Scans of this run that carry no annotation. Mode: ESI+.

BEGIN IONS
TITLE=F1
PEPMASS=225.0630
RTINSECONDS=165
120.0389 4
154.0436 4
170.0566 13
171.0519 6
179.0581 100
180.0628 6
181.0679 5
207.0560 27
208.0588 7
220.0828 5
END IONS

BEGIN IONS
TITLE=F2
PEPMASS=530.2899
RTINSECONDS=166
70.0623 4
120.0795 4
127.0867 11
155.0811 34
217.1319 4
229.1550 100
230.1580 12
284.1364 8
286.1722 3
383.2250 3
END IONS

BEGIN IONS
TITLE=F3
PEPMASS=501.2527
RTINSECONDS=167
155.0794 37
183.1478 17
213.0831 16
217.1327 20
230.1135 100
233.1276 17
245.1272 19
252.1362 20
301.1930 17
337.2242 27
END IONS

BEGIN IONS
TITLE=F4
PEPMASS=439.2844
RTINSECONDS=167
70.0630 25
183.1453 24
184.1515 12
211.1414 30
229.1527 73
230.1592 14
260.1672 10
326.2073 100
327.2105 18
349.6832 10
END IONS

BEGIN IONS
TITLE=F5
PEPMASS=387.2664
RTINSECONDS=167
159.0358 15
178.1209 23
180.0658 16
202.1212 42
205.1290 100
211.0834 45
223.0857 23
224.0932 28
280.1028 14
325.1347 15
END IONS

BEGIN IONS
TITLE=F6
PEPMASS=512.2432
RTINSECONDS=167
91.0505 24
120.0794 26
136.0724 100
217.1341 85
233.1243 27
245.1228 23
252.1345 20
359.2034 63
373.2086 27
502.2625 21
END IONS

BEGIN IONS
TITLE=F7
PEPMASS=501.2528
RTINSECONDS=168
136.0744 27
155.0816 45
183.1462 27
213.0832 29
217.1322 24
229.0926 29
230.1125 100
261.1218 31
301.1888 22
337.2248 45
END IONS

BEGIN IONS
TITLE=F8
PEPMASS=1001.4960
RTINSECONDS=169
183.1473 20
230.1164 64
233.1294 36
261.1229 32
337.2246 100
365.2168 89
594.3204 81
595.3302 24
772.3880 19
1001.5043 43
END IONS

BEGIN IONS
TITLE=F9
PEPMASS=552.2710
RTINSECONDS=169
183.1468 25
211.1409 21
229.1516 81
279.7294 14
296.1332 32
324.1354 21
342.1409 21
439.1983 82
440.2067 18
552.2738 100
END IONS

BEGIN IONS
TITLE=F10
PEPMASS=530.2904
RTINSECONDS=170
70.0623 3
120.0779 3
127.0873 24
155.0822 37
229.1555 100
230.1572 8
274.1559 4
284.1407 4
302.1488 5
399.1940 2
END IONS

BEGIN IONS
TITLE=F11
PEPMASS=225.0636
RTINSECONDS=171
116.1187 5
130.0440 6
152.0508 8
179.0608 100
180.0621 15
181.0730 10
197.0676 15
207.0561 40
208.0555 11
225.0674 28
END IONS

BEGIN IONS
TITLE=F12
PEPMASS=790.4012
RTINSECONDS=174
155.0790 20
217.1353 23
229.1565 37
233.1282 19
261.1227 40
270.1438 15
286.1764 48
383.2257 100
384.2351 17
530.2832 16
END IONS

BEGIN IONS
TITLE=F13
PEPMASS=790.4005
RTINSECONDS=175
120.0799 13
136.0727 10
229.1531 56
233.1262 8
245.1295 12
261.1198 15
286.1757 25
383.2274 100
384.2299 12
627.3536 9
END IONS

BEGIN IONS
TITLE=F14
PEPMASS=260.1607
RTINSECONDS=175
147.0641 14
159.0683 20
160.0807 6
162.0582 8
172.0764 7
175.0628 20
186.0918 12
188.0712 10
188.1431 7
260.1612 100
END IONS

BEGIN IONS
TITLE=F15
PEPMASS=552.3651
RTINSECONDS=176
86.0967 13
122.1007 6
183.1508 35
184.1464 8
211.1463 76
229.1558 100
230.1574 21
244.1287 9
245.1275 10
324.2236 11
END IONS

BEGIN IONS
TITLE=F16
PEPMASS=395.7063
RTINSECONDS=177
70.0629 33
120.0831 18
136.0730 66
155.0818 28
217.1341 100
229.1537 30
233.1277 40
245.1283 65
261.1251 36
302.1526 24
END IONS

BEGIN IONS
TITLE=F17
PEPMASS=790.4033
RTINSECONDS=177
217.1323 11
229.1545 53
233.1275 14
261.1246 13
286.1783 22
383.2285 100
384.2288 12
408.1906 10
530.3015 13
790.4141 25
END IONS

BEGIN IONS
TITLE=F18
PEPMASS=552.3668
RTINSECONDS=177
86.0941 4
183.1472 39
184.1504 8
211.1442 54
212.1468 18
229.1546 100
230.1557 21
306.2153 7
324.2280 8
342.2333 4
END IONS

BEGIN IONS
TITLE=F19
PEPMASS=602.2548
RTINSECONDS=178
86.0978 10
102.0524 10
183.1409 10
215.0809 10
217.1310 100
245.1304 45
257.0943 12
263.1356 14
326.2095 12
340.1347 21
END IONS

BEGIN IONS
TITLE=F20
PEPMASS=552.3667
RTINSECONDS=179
86.0920 7
183.1470 33
211.1435 50
212.1501 7
229.1550 100
230.1557 10
231.1604 7
324.2310 13
439.2813 4
552.3742 4
END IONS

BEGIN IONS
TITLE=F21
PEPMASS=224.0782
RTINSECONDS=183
152.0500 7
153.0479 5
171.0551 5
179.0604 100
180.0620 14
181.0735 5
182.0822 5
197.0680 7
207.0538 42
208.0603 10
END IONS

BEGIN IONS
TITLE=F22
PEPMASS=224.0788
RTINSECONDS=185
152.0528 6
153.0484 6
170.0625 6
179.0590 100
180.0617 13
181.0720 8
196.0853 4
207.0561 49
208.0569 8
224.0789 8
END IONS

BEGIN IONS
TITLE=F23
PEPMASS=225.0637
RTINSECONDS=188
152.0487 8
153.0438 5
170.0664 7
171.0551 8
178.0337 8
179.0592 100
180.0673 17
197.0706 7
207.0557 35
208.0547 11
END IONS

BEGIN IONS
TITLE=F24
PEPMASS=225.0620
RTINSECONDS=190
120.0409 6
121.0467 9
150.0276 6
171.0467 11
178.0297 21
179.0582 100
180.0644 7
181.0740 6
197.0715 6
207.0548 41
END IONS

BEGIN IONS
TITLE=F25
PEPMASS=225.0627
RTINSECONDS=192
152.0481 12
153.0447 11
171.0538 16
178.0330 13
179.0582 100
180.0635 25
197.0702 22
207.0559 59
208.0610 10
225.0639 11
END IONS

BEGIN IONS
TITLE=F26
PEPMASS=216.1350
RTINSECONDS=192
130.0587 9
131.0638 5
146.0611 5
158.0539 5
159.0688 99
160.0681 25
161.0843 4
172.0754 14
173.0730 9
216.1374 100
END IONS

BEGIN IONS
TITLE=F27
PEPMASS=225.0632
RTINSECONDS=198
152.0494 7
153.0468 4
159.0649 4
170.0597 3
179.0585 100
180.0603 19
197.0708 7
207.0566 26
208.0620 6
225.0647 10
END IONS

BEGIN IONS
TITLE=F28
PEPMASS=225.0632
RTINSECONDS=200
128.0518 4
152.0484 11
170.0600 6
171.0548 5
179.0607 100
180.0623 18
197.0702 5
207.0553 24
208.0592 6
225.0641 8
END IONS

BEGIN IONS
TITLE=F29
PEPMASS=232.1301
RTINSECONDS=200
158.0626 10
159.0670 100
160.0695 13
162.0507 27
172.0747 28
175.0616 14
177.0734 9
186.0893 45
187.0989 12
232.1321 60
END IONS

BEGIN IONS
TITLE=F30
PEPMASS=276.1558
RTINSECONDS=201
159.0667 16
175.0595 47
176.0644 14
184.0735 14
188.0731 14
202.0874 16
234.9584 11
258.1486 100
274.1738 15
276.1540 14
END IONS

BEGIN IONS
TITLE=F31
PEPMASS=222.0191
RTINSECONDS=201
91.0463 6
144.0454 6
145.0646 7
152.0454 12
153.0486 7
171.0549 5
179.0603 100
181.0803 7
197.0682 15
207.0529 57
END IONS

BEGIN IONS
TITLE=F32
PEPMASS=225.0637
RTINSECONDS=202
152.0475 14
153.0443 4
170.0578 4
171.0549 3
179.0600 100
180.0615 13
197.0722 7
207.0549 42
208.0606 5
225.0647 10
END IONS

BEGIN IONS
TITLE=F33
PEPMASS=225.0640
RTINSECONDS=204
152.0493 7
153.0484 3
170.0594 3
171.0568 3
179.0608 100
180.0625 14
197.0710 6
207.0553 34
208.0576 7
225.0647 14
END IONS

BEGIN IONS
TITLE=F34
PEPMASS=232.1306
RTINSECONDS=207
130.0876 6
133.0524 10
146.0567 17
147.0672 25
163.0071 6
172.0637 6
175.0629 59
176.0658 9
230.1577 8
232.1328 100
END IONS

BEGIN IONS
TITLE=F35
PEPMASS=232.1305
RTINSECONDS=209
118.0636 5
146.0597 8
147.0625 12
159.0715 16
175.0615 77
176.0618 8
187.0692 8
198.9158 5
230.1469 17
232.1303 100
END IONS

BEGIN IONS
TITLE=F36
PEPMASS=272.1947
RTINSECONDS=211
147.0626 21
159.0679 100
160.0745 22
172.0783 32
175.0606 19
183.0806 22
184.0777 31
185.0782 36
187.0956 24
270.1887 52
END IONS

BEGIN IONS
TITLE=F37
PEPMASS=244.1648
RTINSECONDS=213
158.0542 6
159.0664 67
172.0739 38
175.0577 9
184.0734 29
185.0836 9
186.0887 6
200.1015 7
242.1539 17
244.1668 100
END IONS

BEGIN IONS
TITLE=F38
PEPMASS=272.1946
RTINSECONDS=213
159.0689 11
168.0810 17
172.0793 22
175.0630 10
179.0578 10
184.0793 9
185.0819 12
216.0354 10
270.1830 29
272.1969 100
END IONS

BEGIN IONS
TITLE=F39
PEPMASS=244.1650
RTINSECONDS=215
158.0546 10
159.0668 64
160.0701 8
172.0757 23
173.0810 8
175.0624 14
184.0824 10
185.0771 7
242.1541 6
244.1689 100
END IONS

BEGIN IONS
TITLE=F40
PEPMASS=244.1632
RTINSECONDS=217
146.0578 27
159.0670 100
160.0717 29
172.0767 44
173.0767 16
175.0630 37
184.0717 20
185.0841 29
186.0587 19
242.1604 21
END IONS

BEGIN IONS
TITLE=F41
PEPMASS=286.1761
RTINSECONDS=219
159.0615 22
160.0712 19
172.0753 27
183.0692 30
198.0911 53
200.0748 19
226.1248 17
268.1672 18
270.1860 59
286.1791 100
END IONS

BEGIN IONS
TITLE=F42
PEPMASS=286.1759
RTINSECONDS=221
146.0618 23
158.0541 30
159.0675 91
172.0759 51
184.0771 72
185.0817 42
198.0912 70
199.0986 23
268.1675 26
270.1831 100
END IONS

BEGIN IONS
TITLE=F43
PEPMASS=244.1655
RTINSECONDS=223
158.0543 6
159.0690 100
160.0746 12
172.0750 39
175.0632 8
184.0743 9
186.0543 8
239.1846 5
242.0222 5
242.1568 12
END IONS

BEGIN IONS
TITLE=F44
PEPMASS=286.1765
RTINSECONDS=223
159.0697 50
160.0746 20
172.0770 26
175.0585 14
184.0741 49
186.0579 22
198.0869 44
199.0982 35
240.1361 14
270.1875 100
END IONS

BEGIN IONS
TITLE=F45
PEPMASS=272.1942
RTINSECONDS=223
159.0672 68
172.0714 16
173.0786 24
175.0632 15
184.0762 38
185.0832 19
186.0867 13
198.0899 18
270.1852 41
272.1981 100
END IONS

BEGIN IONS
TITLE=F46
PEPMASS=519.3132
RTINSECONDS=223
159.0617 3
160.0720 3
258.1524 11
259.1582 2
260.1660 100
261.1657 15
END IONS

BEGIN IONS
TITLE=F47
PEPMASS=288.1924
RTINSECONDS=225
159.0668 39
160.0721 14
172.0772 13
185.0809 8
186.0911 8
198.0916 13
270.1855 100
271.1877 14
286.1837 14
288.1940 17
END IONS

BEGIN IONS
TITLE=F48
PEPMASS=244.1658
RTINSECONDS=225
146.0570 15
159.0665 100
160.0671 7
172.0752 36
173.0703 6
175.0601 19
184.0754 18
185.0872 8
186.0569 16
242.1544 20
END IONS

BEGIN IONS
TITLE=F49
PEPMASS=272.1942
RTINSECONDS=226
159.0667 100
160.0685 14
172.0728 73
173.0811 14
174.0864 8
175.0577 16
184.0760 65
185.0858 39
186.0903 22
270.1861 83
END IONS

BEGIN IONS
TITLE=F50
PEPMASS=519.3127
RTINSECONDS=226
159.0672 6
258.1524 12
259.1516 4
260.1640 100
261.1636 12
273.2963 2
389.9733 2
END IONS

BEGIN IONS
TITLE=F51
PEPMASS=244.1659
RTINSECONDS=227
130.0644 4
159.0673 45
160.0688 7
172.0753 17
173.0817 7
175.0645 6
184.0766 8
185.0785 6
242.1535 10
244.1694 100
END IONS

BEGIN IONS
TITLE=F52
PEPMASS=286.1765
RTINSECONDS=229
159.0655 32
172.0783 22
175.0647 31
184.0748 46
185.0854 38
186.0531 18
196.0674 17
198.0918 58
270.1888 16
286.1781 100
END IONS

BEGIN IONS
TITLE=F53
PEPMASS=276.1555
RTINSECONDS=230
147.0676 22
173.0783 17
175.0593 64
176.0651 27
178.0494 20
186.0941 13
188.0738 38
230.1140 14
273.1984 18
274.1813 100
END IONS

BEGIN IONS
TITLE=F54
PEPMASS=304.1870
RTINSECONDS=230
159.0698 15
162.0563 21
174.0576 13
175.0600 14
176.0714 20
184.0770 12
186.0559 12
198.0920 17
286.1842 100
302.1771 18
END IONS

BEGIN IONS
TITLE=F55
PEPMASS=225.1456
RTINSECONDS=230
163.9443 12
179.0564 100
192.9560 8
197.0665 14
198.0807 7
198.9968 8
207.0616 19
209.0475 8
210.1179 4
END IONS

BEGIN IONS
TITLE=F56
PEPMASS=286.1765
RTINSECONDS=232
159.0654 24
171.0765 14
172.0753 19
175.0619 15
176.0704 19
184.0726 55
185.0777 18
188.0733 16
198.0909 63
286.1792 100
END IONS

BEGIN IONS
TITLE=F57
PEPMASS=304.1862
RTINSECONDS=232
159.0655 10
175.0652 13
176.0682 15
183.0656 12
184.0782 12
198.0988 10
212.1091 10
284.1714 8
286.1819 100
287.1786 10
END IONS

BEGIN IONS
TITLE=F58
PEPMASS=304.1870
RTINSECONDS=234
158.0607 7
159.0672 20
172.0745 11
175.0564 12
176.0743 10
184.0738 7
198.0904 15
286.1805 100
287.1833 20
304.1895 12
END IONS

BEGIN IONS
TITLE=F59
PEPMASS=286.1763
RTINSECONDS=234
146.0583 15
158.0594 16
159.0694 43
162.0508 26
172.0752 19
184.0755 71
186.0586 19
198.0906 66
240.1426 20
286.1799 100
END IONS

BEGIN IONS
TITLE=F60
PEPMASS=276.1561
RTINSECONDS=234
146.0605 13
159.0703 23
175.0626 84
176.0691 11
186.0887 7
188.0720 9
191.0483 9
202.0911 9
273.2079 7
274.1818 100
END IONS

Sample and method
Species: Pseudomonas aeruginosa
Instrument: microTOF LC
Preparation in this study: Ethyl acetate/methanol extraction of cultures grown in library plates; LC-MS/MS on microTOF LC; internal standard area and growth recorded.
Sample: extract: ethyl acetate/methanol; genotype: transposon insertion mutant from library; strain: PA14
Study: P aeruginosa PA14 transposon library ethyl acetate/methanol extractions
